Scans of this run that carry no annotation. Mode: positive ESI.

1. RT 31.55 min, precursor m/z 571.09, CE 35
287.12 88
393.08 65
419.12 999
420.18 203
435.15 30
445.13 697
446.25 160
553.11 188
554.11 44
571.12 116

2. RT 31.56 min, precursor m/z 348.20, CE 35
144.12 276
172.90 34
213.20 49
216.15 46
224.17 61
242.19 66
258.24 941
292.03 999
330.12 81
331.17 33

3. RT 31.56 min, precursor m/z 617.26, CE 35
469.21 31
480.24 380
481.21 999
590.21 41

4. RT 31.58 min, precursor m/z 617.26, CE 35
331.22 44
468.23 34
480.19 999

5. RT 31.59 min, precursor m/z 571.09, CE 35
287.17 92
393.18 63
419.12 999
420.16 195
445.11 682
446.20 157
552.57 33
553.18 164
554.15 55
571.12 130

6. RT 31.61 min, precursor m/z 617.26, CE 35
331.11 39
468.14 31
480.20 999

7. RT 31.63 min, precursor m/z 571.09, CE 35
287.22 88
393.12 89
419.11 999
420.15 209
435.30 31
445.09 721
446.20 162
553.17 173
554.12 42
571.18 133

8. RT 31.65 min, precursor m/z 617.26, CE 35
331.11 40
468.16 37
480.14 999

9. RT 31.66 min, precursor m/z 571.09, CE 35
287.10 95
393.17 90
419.14 999
420.07 225
445.13 681
446.23 175
525.13 36
553.16 167
554.19 51
571.23 150

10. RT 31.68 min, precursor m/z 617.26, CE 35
331.11 35
468.23 37
480.23 999

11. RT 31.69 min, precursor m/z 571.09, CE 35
287.11 94
393.08 83
419.06 999
420.11 236
445.09 639
446.12 162
552.47 38
553.14 161
554.22 47
571.14 101

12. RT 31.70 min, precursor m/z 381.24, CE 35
145.09 193
147.09 138
157.01 151
165.05 127
173.24 999
201.21 157
207.27 131
221.18 272
307.24 168
363.26 529

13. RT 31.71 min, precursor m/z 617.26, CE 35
331.21 52
468.21 32
480.21 999
481.15 243

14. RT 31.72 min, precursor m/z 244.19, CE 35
226.20 999

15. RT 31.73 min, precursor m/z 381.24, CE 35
145.14 180
147.11 165
157.14 129
165.09 127
173.09 999
201.13 157
207.22 135
221.12 320
307.16 187
363.19 506

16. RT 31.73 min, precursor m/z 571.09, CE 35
287.09 87
393.13 69
419.13 999
420.19 230
445.15 673
446.15 148
497.13 31
553.15 162
554.18 41
571.11 136

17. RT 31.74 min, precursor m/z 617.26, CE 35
469.26 34
480.32 494
481.20 999
600.22 40

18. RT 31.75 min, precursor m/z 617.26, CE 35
331.13 46
480.20 999
481.13 253

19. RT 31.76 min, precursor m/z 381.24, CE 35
145.19 161
147.07 126
173.09 999
201.20 165
207.02 147
221.12 321
263.18 125
307.23 208
345.16 135
363.16 580

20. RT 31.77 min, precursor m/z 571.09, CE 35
287.12 89
393.11 72
419.11 999
420.17 218
445.09 668
446.09 143
543.29 49
553.14 158
554.12 45
571.15 138

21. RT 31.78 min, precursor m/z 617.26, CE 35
331.18 34
480.23 423
481.23 999
600.44 37

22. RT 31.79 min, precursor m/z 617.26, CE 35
331.13 37
480.24 999
481.26 259
599.27 39

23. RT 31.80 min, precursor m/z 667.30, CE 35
263.16 130
469.10 219
487.15 999
504.51 157
505.13 284
574.67 68
648.36 220
649.35 672
657.66 208
658.38 153

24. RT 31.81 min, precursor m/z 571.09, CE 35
287.10 87
393.17 73
419.09 999
420.10 209
434.28 54
445.11 636
446.20 148
543.29 127
553.14 162
571.15 146

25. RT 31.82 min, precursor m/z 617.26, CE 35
480.21 396
481.17 999
600.15 39

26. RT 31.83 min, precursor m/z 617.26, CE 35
331.18 44
468.28 37
480.22 999
481.18 230

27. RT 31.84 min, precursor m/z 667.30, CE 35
468.92 147
487.19 999
504.57 279
505.22 137
586.32 73
621.50 129
623.39 83
630.66 97
649.00 437
649.61 247

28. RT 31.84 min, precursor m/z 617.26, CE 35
469.25 39
480.18 382
481.24 999
600.23 39

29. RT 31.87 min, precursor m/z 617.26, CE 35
331.16 45
468.24 33
480.17 999
481.22 256
599.19 32

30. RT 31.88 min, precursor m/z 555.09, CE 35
271.08 39
393.14 280
394.18 53
403.12 78
419.06 999
420.13 244
513.13 83
555.15 181

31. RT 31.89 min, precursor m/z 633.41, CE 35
221.18 118
287.33 99
317.33 146
329.27 39
391.24 58
408.14 335
409.25 999
454.40 37
597.39 76
615.25 259

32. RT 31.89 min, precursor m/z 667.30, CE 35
471.14 211
472.15 237
486.70 267
487.38 216
504.91 275
626.29 137
631.02 246
648.29 213
649.26 999
658.01 150

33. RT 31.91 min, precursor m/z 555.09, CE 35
393.13 273
394.15 57
403.19 77
419.12 999
420.10 224
513.12 99
555.15 183

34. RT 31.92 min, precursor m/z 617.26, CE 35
331.10 38
468.24 33
480.13 999

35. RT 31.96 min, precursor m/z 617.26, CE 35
331.17 36
480.23 999

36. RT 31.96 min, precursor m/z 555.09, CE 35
271.17 32
393.13 293
394.16 56
403.19 79
419.11 999
420.12 198
513.12 83
555.11 190

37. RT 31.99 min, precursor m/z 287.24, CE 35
111.09 64
112.09 34
228.24 75
229.23 142
230.24 803
242.27 70
270.26 999

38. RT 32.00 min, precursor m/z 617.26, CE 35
331.12 31
480.18 999

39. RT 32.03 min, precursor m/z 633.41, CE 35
209.29 30
221.24 206
287.34 118
317.24 195
391.22 50
407.61 47
408.45 480
409.29 999
615.20 97

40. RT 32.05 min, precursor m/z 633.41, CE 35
209.25 32
221.23 140
286.56 32
287.31 103
317.19 162
391.42 45
408.19 361
409.25 999
615.26 109

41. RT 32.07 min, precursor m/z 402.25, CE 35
384.12 999

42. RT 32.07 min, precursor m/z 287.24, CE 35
111.04 79
112.12 35
228.20 69
229.33 155
230.23 686
242.16 94
270.27 999

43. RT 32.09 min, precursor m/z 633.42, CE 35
209.15 47
221.22 160
287.27 125
317.23 202
329.37 34
391.38 45
408.31 386
409.30 999
587.30 32
615.26 143

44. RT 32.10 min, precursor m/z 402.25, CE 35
384.20 999

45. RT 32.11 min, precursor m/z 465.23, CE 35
184.19 84
303.27 101
358.97 95
381.24 85
406.30 97
419.23 170
429.15 239
447.07 999
455.57 144
456.63 160

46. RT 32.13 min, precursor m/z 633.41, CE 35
221.14 193
287.30 138
317.23 173
391.26 49
407.66 104
408.53 457
409.31 999
587.26 156
601.20 68
615.25 296

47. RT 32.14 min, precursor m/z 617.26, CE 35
331.09 37
480.16 999
589.28 40
599.31 51

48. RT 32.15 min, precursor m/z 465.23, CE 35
261.05 71
361.25 87
366.14 66
368.19 88
393.01 83
401.56 69
403.30 62
428.85 78
447.14 999
455.85 206

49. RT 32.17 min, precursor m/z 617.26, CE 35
331.12 37
468.12 33
480.21 999
589.24 70
599.16 96

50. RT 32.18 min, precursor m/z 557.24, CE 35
420.23 111
435.30 37
485.24 61
539.25 999
540.30 60

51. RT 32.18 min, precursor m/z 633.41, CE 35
221.09 189
287.15 103
317.21 190
391.29 89
408.18 422
409.33 999
587.20 331
597.04 59
601.27 104
615.16 564

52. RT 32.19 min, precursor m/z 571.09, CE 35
287.09 82
393.11 99
419.08 999
420.13 239
445.16 639
446.10 161
543.33 52
552.60 83
553.27 129
571.15 135

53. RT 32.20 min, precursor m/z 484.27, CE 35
230.93 156
248.26 167
248.98 999
282.05 396
283.99 175
304.72 162
447.98 59
465.14 240
466.22 339
467.27 114

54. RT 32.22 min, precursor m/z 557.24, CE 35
420.33 70
485.31 63
539.23 999
540.25 64

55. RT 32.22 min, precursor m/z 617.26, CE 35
331.13 31
480.21 999
585.20 49
589.12 195
599.06 139

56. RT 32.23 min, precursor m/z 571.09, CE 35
287.08 74
393.12 100
419.07 999
420.19 246
445.13 613
446.20 172
543.28 64
553.17 193
554.19 38
571.16 136

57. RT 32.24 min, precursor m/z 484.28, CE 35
230.97 132
248.88 999
282.09 338
284.14 97
304.15 43
304.88 100
392.62 57
465.36 92
466.20 125
467.27 42

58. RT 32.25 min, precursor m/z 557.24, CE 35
420.22 46
435.20 31
485.43 53
539.25 999
540.27 78

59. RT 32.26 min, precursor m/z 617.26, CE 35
468.18 36
480.23 999
585.45 43
589.16 271
599.18 144

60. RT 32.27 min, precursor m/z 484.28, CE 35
230.91 193
248.90 999
249.95 538
266.75 103
282.14 271
283.23 301
305.52 143
449.19 110
466.44 84
467.18 264

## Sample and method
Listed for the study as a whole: Physcomitrium patens, blank sample
Instrument: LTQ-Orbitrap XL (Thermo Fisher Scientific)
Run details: tissue: gametophore; strain: Gransden; treatment: control; organism: Physcomitrium patens
Title: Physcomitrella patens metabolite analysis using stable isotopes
